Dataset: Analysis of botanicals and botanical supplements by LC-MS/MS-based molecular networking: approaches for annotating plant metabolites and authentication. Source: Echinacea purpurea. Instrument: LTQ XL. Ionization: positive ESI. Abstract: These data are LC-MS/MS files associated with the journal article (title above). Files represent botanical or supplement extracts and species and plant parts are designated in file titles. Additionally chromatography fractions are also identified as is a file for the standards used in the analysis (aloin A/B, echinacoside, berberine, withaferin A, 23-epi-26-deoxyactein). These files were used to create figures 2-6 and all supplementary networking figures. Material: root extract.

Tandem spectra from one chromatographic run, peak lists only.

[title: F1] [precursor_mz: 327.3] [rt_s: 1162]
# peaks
    99.0 = 25
    117.0 = 15
    122.9 = 22
    177.0 = 7
    193.0 = 6
    215.0 = 11
    225.0 = 7
    228.2 = 6
    232.5 = 9
    239.2 = 10
    249.0 = 6
    251.0 = 16
    253.1 = 6
    255.9 = 6
    266.1 = 44
    267.1 = 15
    268.1 = 8
    269.2 = 18
    271.1 = 12
    281.3 = 23
    282.3 = 75
    283.1 = 22
    284.2 = 11
    291.1 = 27
    295.3 = 6
    299.1 = 28
    309.1 = 100
    327.1 = 25

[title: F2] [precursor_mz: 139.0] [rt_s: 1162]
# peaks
    56.8 = 2
    68.8 = 5
    78.9 = 4
    80.9 = 9
    83.0 = 7
    92.8 = 13
    95.0 = 15
    96.8 = 65
    97.9 = 9
    110.8 = 28
    121.0 = 100
    139.0 = 22

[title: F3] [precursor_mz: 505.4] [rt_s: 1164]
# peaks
    165.0 = 22
    218.3 = 13
    245.1 = 21
    247.1 = 20
    261.2 = 13
    271.2 = 27
    273.1 = 34
    275.2 = 17
    287.2 = 16
    289.2 = 30
    291.2 = 15
    299.1 = 31
    301.3 = 23
    317.1 = 27
    327.4 = 12
    344.4 = 16
    345.1 = 28
    390.3 = 13
    417.3 = 15
    418.3 = 27
    431.1 = 21
    432.2 = 50
    443.4 = 16
    461.3 = 13
    469.1 = 12
    477.3 = 12
    487.3 = 100
    496.9 = 14

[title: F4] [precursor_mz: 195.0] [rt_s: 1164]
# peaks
    88.9 = 2
    93.0 = 2
    95.0 = 4
    96.9 = 2
    107.0 = 5
    108.9 = 14
    110.7 = 6
    119.0 = 2
    121.0 = 8
    122.9 = 7
    124.9 = 10
    132.9 = 2
    135.0 = 29
    136.9 = 28
    139.0 = 18
    149.0 = 27
    151.1 = 13
    153.0 = 28
    153.8 = 6
    158.9 = 12
    163.0 = 3
    167.1 = 45
    172.6 = 2
    174.2 = 5
    177.1 = 100
    180.1 = 2
    181.6 = 5
    195.1 = 6

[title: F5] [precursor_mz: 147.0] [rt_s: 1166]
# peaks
    54.8 = 1
    66.8 = 1
    81.0 = 2
    90.8 = 16
    93.0 = 2
    104.9 = 52
    105.8 = 25
    107.0 = 1
    116.9 = 2
    118.9 = 100
    123.1 = 2
    128.9 = 12
    132.0 = 3
    146.9 = 18

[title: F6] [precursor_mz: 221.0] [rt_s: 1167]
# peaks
    92.8 = 4
    94.9 = 5
    109.0 = 6
    119.0 = 4
    121.0 = 8
    122.0 = 4
    122.9 = 12
    124.9 = 4
    133.0 = 6
    135.1 = 3
    136.9 = 7
    146.9 = 11
    148.1 = 3
    149.1 = 4
    153.0 = 4
    159.1 = 6
    161.1 = 28
    163.0 = 23
    165.0 = 9
    175.1 = 34
    177.1 = 5
    179.1 = 17
    184.9 = 11
    193.0 = 18
    200.2 = 4
    203.1 = 100
    206.1 = 10
    221.2 = 4

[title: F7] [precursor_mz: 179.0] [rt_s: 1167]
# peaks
    92.9 = 1
    95.0 = 5
    104.9 = 2
    106.9 = 7
    109.0 = 5
    116.9 = 2
    118.9 = 10
    120.9 = 12
    122.9 = 6
    133.0 = 19
    134.9 = 5
    137.0 = 100
    137.9 = 15
    147.1 = 12
    151.0 = 16
    160.9 = 73
    178.9 = 4

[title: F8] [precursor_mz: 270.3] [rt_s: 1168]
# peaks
    90.9 = 11
    127.9 = 14
    129.0 = 64
    141.0 = 14
    142.0 = 21
    143.0 = 50
    152.0 = 10
    155.1 = 20
    157.0 = 36
    168.9 = 80
    171.0 = 100
    179.2 = 23
    182.0 = 10
    185.1 = 21
    186.0 = 18
    192.0 = 12
    197.0 = 38
    199.1 = 60
    200.0 = 30
    214.1 = 89
    223.9 = 11
    226.1 = 11
    227.1 = 10
    228.0 = 12
    229.0 = 13
    242.1 = 71
    243.2 = 24
    252.1 = 47

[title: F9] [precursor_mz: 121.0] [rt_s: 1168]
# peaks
    78.8 = 13
    90.9 = 2
    92.9 = 100
    102.8 = 2
    104.9 = 36
    121.0 = 42

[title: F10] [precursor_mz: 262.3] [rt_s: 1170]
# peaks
    94.9 = 9
    105.1 = 7
    106.9 = 8
    117.0 = 7
    118.9 = 7
    121.0 = 7
    132.2 = 8
    133.0 = 10
    143.1 = 13
    144.4 = 8
    145.0 = 78
    147.0 = 58
    148.0 = 12
    149.1 = 36
    161.0 = 63
    163.1 = 11
    171.0 = 17
    174.0 = 7
    175.1 = 13
    188.9 = 100
    204.1 = 12
    206.0 = 8
    220.0 = 50
    221.1 = 16
    244.1 = 42
    245.1 = 8
    247.2 = 9
    262.1 = 7

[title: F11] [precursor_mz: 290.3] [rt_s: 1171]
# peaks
    121.0 = 11
    130.8 = 12
    135.0 = 10
    159.0 = 12
    160.0 = 8
    166.1 = 7
    168.1 = 7
    169.9 = 7
    174.0 = 14
    175.0 = 19
    177.1 = 14
    185.0 = 13
    197.0 = 8
    202.1 = 33
    203.1 = 12
    212.0 = 7
    214.1 = 11
    216.0 = 20
    220.1 = 18
    229.5 = 13
    230.2 = 13
    240.1 = 40
    244.1 = 22
    258.2 = 82
    260.2 = 8
    262.3 = 26
    272.1 = 100
    273.1 = 8

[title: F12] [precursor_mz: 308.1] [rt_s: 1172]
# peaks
    104.8 = 9
    114.9 = 8
    116.9 = 37
    120.9 = 75
    127.8 = 27
    130.0 = 6
    142.9 = 21
    145.0 = 100
    153.0 = 8
    164.1 = 11
    170.9 = 33
    188.1 = 55
    195.1 = 8
    235.0 = 7
    246.1 = 6
    248.1 = 5
    250.2 = 9
    251.2 = 9
    252.2 = 5
    262.1 = 16
    266.1 = 11
    267.1 = 38
    272.1 = 6
    276.2 = 14
    280.2 = 46
    290.2 = 61
    291.0 = 7
    308.1 = 11
